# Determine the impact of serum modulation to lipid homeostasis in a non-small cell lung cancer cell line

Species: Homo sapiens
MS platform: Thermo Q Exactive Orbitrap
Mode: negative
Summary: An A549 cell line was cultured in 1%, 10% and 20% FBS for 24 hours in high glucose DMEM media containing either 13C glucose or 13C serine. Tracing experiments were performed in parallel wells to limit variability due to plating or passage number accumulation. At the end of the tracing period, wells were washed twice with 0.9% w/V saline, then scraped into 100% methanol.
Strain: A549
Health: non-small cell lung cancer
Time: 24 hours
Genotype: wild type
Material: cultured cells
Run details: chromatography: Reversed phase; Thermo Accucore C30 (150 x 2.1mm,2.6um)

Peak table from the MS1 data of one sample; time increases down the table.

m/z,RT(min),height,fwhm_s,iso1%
1047.242,29.08,4.7e4,39,-
997.209,29.09,5.0e4,10,-
976.213,29.09,4.6e4,20,-
802.156,29.09,4.5e4,8,-
225.025,29.10,4.7e4,4,-
231.932,29.10,4.6e4,53,-
741.154,29.13,8.4e4,804,-
657.080,29.13,8.1e4,928,-
808.222,29.14,5.5e4,19,-
1041.200,29.14,4.8e4,29,-
473.100,29.14,4.7e4,13,-
477.086,29.16,4.4e4,5,-
268.801,29.19,4.5e4,17,-
825.193,29.19,4.4e4,15,-
977.185,29.20,4.6e4,9,-
805.204,29.21,4.9e4,10,-
1169.227,29.21,4.8e4,8,-
469.104,29.23,4.8e4,26,-
1037.223,29.29,5.2e4,25,-
1036.204,29.29,4.6e4,19,-
761.162,29.31,6.0e4,205,-
1013.242,29.31,5.0e4,9,-
577.116,29.32,4.5e4,14,-
933.195,29.33,5.2e4,15,-
787.177,29.34,4.6e4,21,-
680.195,29.36,5.3e4,17,-
1040.228,29.37,6.3e4,46,-
744.208,29.38,5.5e4,87,-
525.112,29.39,1.1e5,754,-
783.143,29.39,5.5e4,19,-
969.214,29.39,4.8e4,35,-
750.144,29.40,5.5e4,420,-
981.205,29.40,4.7e4,11,-
1078.193,29.41,5.4e4,19,-
659.149,29.42,4.8e4,4,-
802.157,29.42,4.4e4,10,-
976.213,29.42,4.4e4,18,-
1041.199,29.42,4.4e4,12,-
1142.207,29.43,4.4e4,12,-
313.165,29.44,4.7e4,24,-
796.178,29.46,5.1e4,37,-
521.117,29.46,4.6e4,5,-
602.130,29.47,5.2e4,11,-
1137.212,29.48,5.6e4,52,-
825.193,29.49,4.4e4,8,-
1078.193,29.51,6.5e4,7,-
495.479,29.52,4.5e4,34,-
1104.242,29.53,5.9e4,213,-
873.193,29.54,5.6e4,15,-
1037.222,29.54,5.1e4,35,-
808.222,29.54,5.0e4,17,-
327.180,29.56,6.1e4,548,-
1178.253,29.56,4.6e4,12,-
680.195,29.58,4.5e4,3,-
975.183,29.59,5.0e4,9,-
1169.227,29.60,4.8e4,24,-
783.143,29.60,4.8e4,5,-
1114.240,29.60,4.4e4,46,-
231.932,29.62,4.4e4,57,-
1142.207,29.66,4.8e4,11,-
313.165,29.67,5.1e4,29,-
1168.256,29.68,6.2e4,124,-
802.156,29.68,4.8e4,7,-
1013.242,29.69,5.0e4,11,-
872.237,29.70,4.7e4,10,-
1078.193,29.71,6.0e4,18,-
543.097,29.71,5.4e4,10,-
697.149,29.71,5.1e4,8,-
825.193,29.71,4.8e4,8,-
410.162,29.74,5.7e4,389,-
299.866,29.74,4.8e4,5,-
783.143,29.77,4.8e4,12,-
555.499,29.77,4.4e4,39,-
853.226,29.80,4.7e4,8,-
1105.214,29.82,5.3e4,52,-
369.127,29.84,7.5e4,598,-
808.222,29.85,4.5e4,23,-
1178.253,29.86,5.7e4,7,-
997.209,29.86,4.5e4,15,-
647.130,29.87,5.4e4,39,-
553.503,29.87,4.9e4,9,-
1013.241,29.88,4.7e4,7,-
299.866,29.88,4.4e4,7,-
686.130,29.91,8.0e4,874,-
1013.713,29.91,5.0e4,8,-
1110.224,29.91,4.4e4,18,-
538.152,29.93,5.0e4,52,-
719.131,29.95,5.1e4,26,-
489.131,29.97,5.4e4,107,-
975.183,29.97,4.7e4,5,-
566.085,29.97,4.5e4,27,-
972.190,29.97,4.4e4,15,-
796.179,29.98,5.2e4,39,-
783.143,29.98,5.0e4,26,-
674.130,29.98,4.5e4,17,-
809.179,29.99,7.8e4,65,-
873.194,29.99,4.8e4,7,-
738.202,29.99,4.5e4,20,-
661.185,30.00,5.4e4,144,-
602.130,30.04,5.0e4,10,-
